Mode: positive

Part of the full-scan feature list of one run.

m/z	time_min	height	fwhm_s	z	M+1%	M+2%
318.170	4.16	1.4e2	3	-	-	-
1182.118	4.16	1.4e2	3	-	-	-
566.637	4.17	1.1e2	3	-	-	-
587.099	4.17	1.0e2	10	-	-	-
595.127	4.18	5.8e2	3	-	-	-
625.134	4.18	1.3e2	3	-	-	-
159.103	4.19	9.4e1	2	-	-	-
595.124	4.21	1.8e3	4	-	-	-
445.088	4.23	4.3e2	3	1	24	-
464.099	4.25	9.0e2	4	-	-	-
462.092	4.25	1.4e2	4	-	-	-
648.035	4.28	2.0e2	4	-	-	-
596.128	4.29	5.7e3	4	1	41	10
433.087	4.29	6.7e2	3	-	-	-
597.367	4.29	2.3e2	3	-	-	-
1242.131	4.29	1.9e2	4	1	105	53
649.044	4.29	1.8e2	4	1	33	28
434.097	4.29	1.7e2	3	1	30	-
1783.322	4.29	1.1e2	3	1	99	-
617.106	4.29	1.0e2	5	1	41	-
1211.211	4.29	8.6e1	4	-	-	-
552.281	4.30	1.2e2	4	-	-	-
317.053	4.30	1.4e2	3	1	19	-
479.090	4.30	9.9e1	4	-	-	-
480.195	4.34	4.1e2	3	1	34	-
579.133	4.35	5.5e2	3	1	28	-
239.121	4.36	2.6e2	3	-	-	-
741.155	4.36	1.2e2	3	-	-	-
197.079	4.38	2.7e2	3	-	-	-
757.141	4.39	2.8e3	3	1	38	11
179.068	4.39	3.6e2	3	-	-	-
355.090	4.39	1.2e2	3	-	-	-
771.149	4.40	1.0e2	2	-	-	-
655.144	4.41	2.7e2	3	1	34	-
626.140	4.41	4.2e3	3	1	33	8
787.148	4.41	2.0e3	3	1	40	14
463.098	4.42	2.3e2	3	-	-	-
482.213	4.42	2.1e2	3	1	26	-
1302.151	4.42	1.0e2	3	-	-	-
626.722	4.42	9.5e1	3	-	-	-
647.112	4.42	9.1e1	3	-	-	-
535.108	4.45	1.9e3	3	1	32	9
480.193	4.46	2.7e2	3	-	-	-
433.079	4.56	2.7e3	2	-	-	-
434.094	4.56	8.7e2	3	1	23	-
609.146	4.57	4.4e2	3	1	35	-
415.086	4.57	1.2e2	4	1	30	-
346.200	4.57	2.3e2	3	-	-	-
757.144	4.57	1.1e2	3	-	-	-
579.134	4.59	2.2e2	6	-	-	-
347.154	4.62	1.8e2	3	1	18	-
741.140	4.64	1.0e2	5	-	-	-
503.162	4.65	4.9e2	3	1	28	-
538.197	4.65	1.0e2	3	-	-	-
323.115	4.65	9.7e1	3	-	-	-
448.104	4.69	2.0e3	3	-	-	-
429.093	4.69	1.1e3	4	1	29	-
915.160	4.69	2.6e2	4	1	45	28
946.082	4.69	1.4e2	3	-	-	-
1392.168	4.69	1.2e2	3	1	114	-
327.073	4.69	1.1e2	3	-	-	-
947.093	4.70	1.5e2	4	-	-	-
463.088	4.72	2.7e3	2	-	-	-
464.098	4.72	8.8e2	3	1	28	-
669.121	4.74	3.9e2	4	-	-	-
271.052	4.75	2.7e2	3	-	-	-
655.142	4.75	1.5e2	4	1	38	-
577.119	4.79	1.4e2	7	1	28	-
801.165	4.84	2.9e3	3	1	40	14
477.099	4.85	3.9e3	3	-	-	-
459.103	4.85	4.5e2	4	1	31	-
479.116	4.85	4.3e2	4	-	-	-
1293.239	4.85	2.5e2	3	1	69	-
975.175	4.85	2.4e2	3	-	-	-
741.149	4.85	2.8e3	4	1	40	12
969.190	4.85	4.8e2	3	1	50	19
991.163	4.85	1.3e2	4	1	52	-
494.098	4.86	2.4e3	3	-	-	-
495.113	4.86	7.5e2	4	1	20	-
333.079	4.86	4.7e2	3	-	-	-
1233.226	4.86	2.7e2	3	1	48	29
332.066	4.87	1.6e3	3	-	-	-
331.598	4.87	1.8e2	3	-	-	-
985.183	4.87	1.7e2	4	1	47	-
332.741	4.87	1.0e2	3	-	-	-
1263.234	4.88	6.4e2	4	1	61	29
771.156	4.90	6.4e3	4	1	46	15
655.142	4.91	2.3e2	4	1	30	-
360.215	4.91	1.8e2	3	-	-	-
302.066	4.92	1.6e2	3	-	-	-
463.097	4.93	6.6e2	3	1	27	-
577.115	4.99	9.7e1	3	-	-	-
671.150	5.01	1.1e2	5	1	42	-
595.132	5.02	9.8e1	11	1	31	-
639.149	5.03	9.0e2	3	-	-	-
569.279	5.03	1.9e2	3	2	57	-
609.141	5.06	4.5e2	3	1	36	-
578.120	5.09	2.6e2	4	-	-	-
347.062	5.09	2.0e2	3	-	-	-
509.101	5.09	1.9e2	3	1	27	-
577.117	5.10	9.2e2	3	1	33	-
470.237	5.10	8.6e1	3	-	-	-
447.158	5.11	3.6e2	3	-	-	-
442.207	5.11	2.6e2	3	-	-	-
307.092	5.11	2.3e2	4	-	-	-
163.062	5.11	1.4e2	3	-	-	-
425.177	5.11	1.3e2	2	-	-	-
463.132	5.11	1.2e2	3	-	-	-
127.043	5.11	1.2e2	3	-	-	-
478.092	5.11	1.1e2	3	-	-	-
145.053	5.11	1.0e2	4	-	-	-
289.087	5.11	9.9e1	4	-	-	-
741.152	5.12	1.3e3	3	1	42	13
569.154	5.14	1.9e2	3	-	-	-
801.166	5.15	1.7e2	2	-	-	-
771.158	5.16	7.3e2	4	1	40	15
639.153	5.17	1.1e2	3	-	-	-
503.161	5.20	2.7e2	3	1	40	-
520.167	5.20	9.1e1	2	-	-	-
659.160	5.21	1.2e2	3	-	-	-
579.097	5.23	1.4e2	2	-	-	-
875.157	5.24	2.1e2	3	-	-	-
741.139	5.24	1.9e2	4	-	-	-
493.095	5.29	3.5e3	2	1	37	-
985.184	5.29	5.6e2	3	1	48	14
689.162	5.31	4.0e2	3	1	36	-
527.128	5.31	9.6e1	4	-	-	-
463.095	5.32	7.1e2	3	-	-	-
653.128	5.37	2.0e2	3	1	31	-
491.180	5.40	8.6e1	3	-	-	-
493.105	5.51	4.9e2	4	1	30	7
689.159	5.53	8.5e2	3	1	34	12
719.170	5.53	2.2e2	3	1	37	-
659.155	5.64	1.9e2	3	-	-	-
719.170	5.64	1.0e2	3	-	-	-
771.186	5.67	9.6e1	3	-	-	-
451.124	5.70	1.0e2	4	-	-	-
579.091	5.72	4.3e3	4	1	42	12
689.159	5.72	6.9e2	3	1	40	13
1157.165	5.72	2.9e2	3	1	55	24
515.216	5.72	1.1e2	3	-	-	-
673.028	5.72	1.0e2	3	-	-	-
578.088	5.73	1.2e2	4	-	-	-
611.088	5.73	9.9e1	3	-	-	-
549.087	5.77	1.5e3	3	1	29	9
411.017	5.78	9.7e1	4	-	-	-
1048.365	5.80	1.1e2	5	-	-	-
745.145	5.83	6.1e2	3	1	39	11
805.158	5.83	2.8e2	3	1	47	17
775.153	5.89	3.8e3	3	1	36	11
727.138	5.89	2.9e2	3	1	36	16
593.109	5.89	9.4e1	3	-	-	-
515.216	5.91	8.7e1	2	-	-	-
745.141	5.98	8.1e2	4	1	42	-
461.172	5.98	1.8e2	3	-	-	-
805.157	5.99	4.2e2	3	-	-	-
158.962	6.00	1.0e2	17	-	-	-
775.151	6.06	3.5e3	3	1	39	12
727.135	6.06	4.0e2	3	-	-	-
629.089	6.12	1.3e2	3	-	-	-
689.156	6.16	1.2e2	5	1	39	10
773.141	6.30	8.6e1	3	-	-	-
481.292	6.33	1.4e2	4	-	-	-
549.272	6.62	1.6e2	2	-	-	-
158.963	6.82	1.3e2	52	-	-	-
331.065	7.07	6.8e2	3	-	-	-
332.073	7.07	1.6e2	4	-	-	-
527.122	7.10	2.0e2	4	1	32	-
351.198	7.15	6.4e2	4	-	-	-
293.200	7.15	6.2e2	4	1	24	-
710.318	7.15	6.1e2	3	1	67	26
195.135	7.15	2.5e2	4	1	16	-
276.195	7.15	2.2e2	4	-	-	-
713.328	7.15	2.1e2	3	-	-	-
364.118	7.15	1.9e2	3	1	30	-
681.371	7.15	1.6e2	2	-	-	-
383.136	7.15	1.1e2	4	-	-	-
275.187	7.16	7.9e2	3	-	-	-
266.053	7.16	8.7e1	4	-	-	-
527.122	7.30	1.7e2	3	1	28	-
158.963	7.50	1.3e2	52	-	-	-
277.207	7.58	3.6e2	5	1	25	-
714.351	7.59	6.3e2	4	-	-	-
353.213	7.59	5.8e2	4	1	25	-
295.214	7.59	5.6e2	4	1	24	-
715.353	7.59	4.9e2	4	1	32	48
149.134	7.59	1.2e2	5	-	-	-
385.148	7.59	1.2e2	3	1	27	65
683.420	7.59	9.4e1	3	1	39	-
719.351	7.59	9.0e1	4	1	49	-
507.338	7.59	8.8e1	3	-	-	-
307.076	7.59	1.2e2	5	1	26	-
179.142	7.68	1.8e2	4	-	-	-
161.132	7.69	1.4e2	4	1	19	-
158.963	7.89	1.3e2	73	-	-	-
549.271	7.93	2.7e2	5	1	35	-
567.283	7.95	1.2e2	6	1	34	-
505.196	8.07	1.3e2	6	1	32	-
576.111	8.07	1.1e2	5	-	-	-
505.202	8.08	1.7e2	4	1	25	-
158.965	8.72	1.2e2	5	-	-	-
158.963	9.02	1.2e2	46	1	14	-
105.074	9.10	1.5e2	7	-	-	-
474.220	9.10	1.1e2	6	1	26	-
121.069	9.10	9.6e1	8	1	15	-
474.227	9.11	1.2e2	6	-	-	-
267.119	9.11	8.9e1	7	1	20	-
387.157	9.12	1.1e3	7	1	30	-
432.217	9.12	2.3e2	10	1	32	-
795.279	9.12	9.1e1	7	1	54	-
409.142	9.12	2.5e2	8	1	28	-
418.202	9.12	1.8e2	9	-	-	-
404.188	9.12	1.8e2	6	-	-	-
790.322	9.13	9.8e1	5	1	54	-
466.195	9.13	8.5e1	7	-	-	-
158.961	9.78	9.4e1	3	-	-	-
1179.286	9.80	9.0e1	5	2	77	-
158.964	9.91	9.1e1	32	-	-	-
158.961	10.09	8.8e1	5	-	-	-
337.223	10.20	1.6e2	13	-	-	-
730.234	10.34	1.6e2	9	1	59	-
497.282	10.35	2.1e2	8	-	-	-
390.303	10.35	1.1e2	9	-	-	-
261.214	10.35	1.1e2	7	1	20	-
353.252	10.36	4.9e2	9	1	24	-
699.308	10.36	4.6e2	8	1	40	19
694.350	10.36	2.5e2	9	1	38	14
659.318	10.36	2.2e2	8	1	34	-
367.131	10.36	1.3e2	9	2	47	-
381.245	10.42	1.4e2	11	-	-	-
476.250	10.48	1.9e2	8	-	-	-
520.243	10.50	1.4e2	5	1	28	-
518.292	10.53	5.6e2	9	1	33	-
515.295	10.57	1.3e2	5	-	-	-
731.238	10.60	2.3e2	10	1	36	-
730.233	10.62	4.0e2	10	-	-	-
708.361	10.62	1.6e2	8	-	-	-
1370.658	10.62	9.6e1	4	-	-	-
699.305	10.63	1.8e3	9	1	35	15
353.248	10.63	1.4e3	8	-	-	-
694.352	10.63	9.7e2	9	1	40	12
354.256	10.63	4.1e2	9	-	-	-
261.213	10.63	3.2e2	8	1	22	-
704.283	10.63	2.0e2	8	2	65	-
1376.595	10.63	2.0e2	3	1	52	-
515.289	10.63	1.9e2	9	-	-	-
497.281	10.63	1.8e2	9	-	-	-
1152.546	10.63	1.3e2	4	1	56	-
677.330	10.63	1.1e2	8	1	42	-
1375.603	10.64	2.7e2	5	1	56	37
705.280	10.64	2.7e2	9	2	62	-
335.245	10.64	2.3e2	9	-	-	-
367.131	10.64	1.4e2	10	-	-	-
1353.619	10.64	9.3e1	4	1	85	28
520.294	10.69	8.6e1	4	-	-	-
476.248	10.72	9.1e2	9	1	28	-
518.289	10.76	1.6e3	9	1	32	-
520.261	10.76	2.2e2	2	-	-	-
520.235	10.84	2.1e2	6	1	30	8
577.242	10.99	1.3e2	8	1	43	-
277.203	11.00	8.3e2	9	-	-	-
278.211	11.01	2.4e2	9	-	-	-
333.228	11.15	2.8e2	7	-	-	-
505.228	11.15	8.7e1	9	-	-	-
283.197	11.21	1.2e2	9	-	-	-
301.208	11.21	9.5e1	7	-	-	-
337.260	11.25	9.1e1	9	-	-	-
478.264	11.26	8.7e2	9	1	27	-
633.155	11.30	8.7e1	9	-	-	-
520.303	11.31	2.3e3	9	1	33	-
579.246	11.31	3.7e2	9	1	33	12
635.156	11.31	9.3e1	6	-	-	-
354.260	11.37	1.0e2	6	-	-	-
353.252	11.38	3.2e2	10	-	-	-
522.256	11.39	2.8e2	5	1	30	-
497.282	11.39	1.2e2	10	-	-	-
537.270	11.40	4.3e2	7	1	31	-
1051.532	11.40	1.3e2	3	1	58	23
546.321	11.40	9.3e1	8	-	-	-
560.342	11.40	8.5e1	7	-	-	-
482.293	11.42	9.1e1	8	-	-	-
701.323	11.43	1.9e2	5	1	38	-
1009.422	11.46	8.8e1	5	-	-	-
527.208	11.47	1.6e2	9	-	-	-
505.222	11.47	9.9e1	6	-	-	-
487.217	11.48	5.6e2	9	1	28	-
333.229	11.48	3.4e2	9	1	27	-
469.207	11.48	3.0e2	8	-	-	-
982.462	11.48	3.0e2	7	1	49	-
1024.503	11.48	1.1e2	4	1	58	54
335.245	11.49	3.4e2	11	-	-	-
507.245	11.49	9.1e1	4	-	-	-
984.477	11.50	1.5e2	7	1	56	18
955.504	11.50	1.3e2	6	1	64	-
478.256	11.51	2.9e3	9	1	34	-
997.544	11.51	1.9e2	7	1	61	-
460.255	11.51	1.4e2	8	1	30	-
955.497	11.52	1.5e2	7	1	58	-
992.530	11.53	1.9e2	4	-	-	-
336.249	11.53	8.6e1	10	-	-	-
452.216	11.53	1.3e2	10	-	-	-
521.304	11.56	2.6e3	9	1	22	6
1056.544	11.56	3.8e2	5	1	60	26
542.284	11.56	2.4e2	7	-	-	-
1039.585	11.56	2.4e2	7	1	64	-
412.189	11.56	8.7e1	8	-	-	-
520.292	11.57	4.9e3	9	-	-	-
547.268	11.57	9.9e1	3	-	-	-
635.163	11.58	9.5e1	8	1	35	-
579.245	11.59	4.8e2	8	1	33	-
354.258	11.63	3.9e2	9	1	20	-
546.328	11.63	2.7e2	5	1	35	-
543.242	11.63	2.0e2	3	2	55	-
497.282	11.63	1.8e2	9	1	32	-
537.267	11.64	1.1e3	8	1	32	12
1051.531	11.64	6.1e2	7	1	62	23
532.315	11.64	3.8e2	8	1	33	17
261.213	11.64	3.0e2	9	-	-	-
560.342	11.64	2.2e2	5	1	40	-
543.248	11.64	2.0e2	5	2	58	-
515.289	11.64	1.2e2	7	-	-	-
568.199	11.64	1.0e2	6	-	-	-
800.376	11.64	9.7e1	4	2	82	-
569.203	11.64	8.6e1	10	-	-	-
353.249	11.64	1.3e3	9	1	28	6
542.241	11.64	1.2e2	3	2	49	-
597.266	11.68	9.2e1	10	-	-	-
337.260	11.69	1.7e2	8	-	-	-
279.221	11.71	2.2e2	3	-	-	-
522.250	11.79	5.1e2	8	1	27	7
279.223	11.79	3.0e2	7	-	-	-
454.267	11.82	1.4e2	9	-	-	-
489.234	11.90	3.1e2	8	1	28	-
496.310	11.91	3.8e2	8	1	28	-
507.241	11.91	1.8e2	8	-	-	-
471.225	11.91	1.4e2	9	-	-	-
529.220	11.91	9.9e1	9	-	-	-
335.245	11.91	2.6e2	10	1	24	-
454.267	12.15	8.9e2	9	1	28	-
579.256	12.18	3.2e2	9	1	31	-
597.265	12.18	1.2e2	7	-	-	-
496.306	12.20	2.2e3	8	1	32	7
522.325	12.28	5.6e2	4	1	27	-
522.320	12.55	1.6e3	8	1	33	7
509.258	12.90	9.9e1	9	-	-	-
337.260	12.91	3.3e2	10	-	-	-
338.268	12.91	9.3e1	10	-	-	-
531.238	12.93	9.7e1	9	-	-	-
546.287	12.98	8.8e1	5	-	-	-
337.258	13.24	2.0e2	4	-	-	-
417.219	13.26	1.1e2	11	-	-	-
353.256	13.37	1.2e2	5	1	31	-
337.261	13.46	2.0e2	20	1	28	-
473.239	13.47	1.6e2	11	-	-	-
491.249	13.49	2.2e2	12	1	31	-
473.242	13.49	1.7e2	6	-	-	-
531.241	13.49	9.1e1	6	-	-	-
509.256	13.51	1.5e2	12	-	-	-
447.226	13.52	2.1e2	12	-	-	-
539.161	13.53	1.4e2	13	1	31	39
965.467	13.53	8.9e1	7	-	-	-
465.236	13.54	2.8e2	11	1	26	-
312.252	13.55	1.8e2	11	-	-	-
311.245	13.56	7.0e2	12	-	-	-
505.226	13.56	2.0e2	13	1	37	10
483.241	13.56	1.1e2	10	-	-	-
417.221	13.70	1.8e2	14	-	-	-
336.315	13.75	1.8e2	7	-	-	-
524.341	13.79	2.9e2	6	1	31	10
633.374	13.99	9.7e1	6	-	-	-
600.377	13.99	1.7e2	4	1	40	10
617.380	13.99	1.2e2	4	-	-	-
139.991	13.99	9.1e1	56	-	-	-
599.371	14.00	1.5e2	5	-	-	-
374.286	14.14	2.2e2	5	1	23	-
279.214	14.15	1.3e3	3	-	-	-
335.137	14.15	5.4e2	5	1	23	46
280.226	14.15	4.1e2	5	-	-	-
333.140	14.15	1.2e2	4	-	-	-
549.385	14.21	9.2e1	8	-	-	-
531.373	14.22	1.8e2	7	1	41	-
711.418	14.22	1.3e2	7	1	35	-
733.398	14.23	2.8e2	8	1	39	-
616.368	14.28	2.6e2	9	-	-	-
263.230	14.29	1.5e2	5	-	-	-
337.264	14.29	1.2e2	6	-	-	-
355.270	14.29	1.1e2	5	-	-	-
383.241	14.29	9.3e1	7	-	-	-
565.366	14.30	2.0e2	4	1	42	18
672.382	14.30	1.9e2	5	-	-	-
337.259	14.30	1.2e2	6	1	20	-
573.359	14.30	9.5e1	4	-	-	-
600.375	14.31	3.4e3	4	-	-	-
601.381	14.31	2.2e3	4	1	32	7
599.370	14.31	6.6e2	5	-	-	-
583.377	14.31	6.3e2	4	1	48	-
617.378	14.31	5.3e2	6	1	36	-
615.364	14.31	2.6e2	8	-	-	-
581.361	14.31	1.9e2	5	1	49	-
537.157	14.31	8.6e1	22	-	-	-
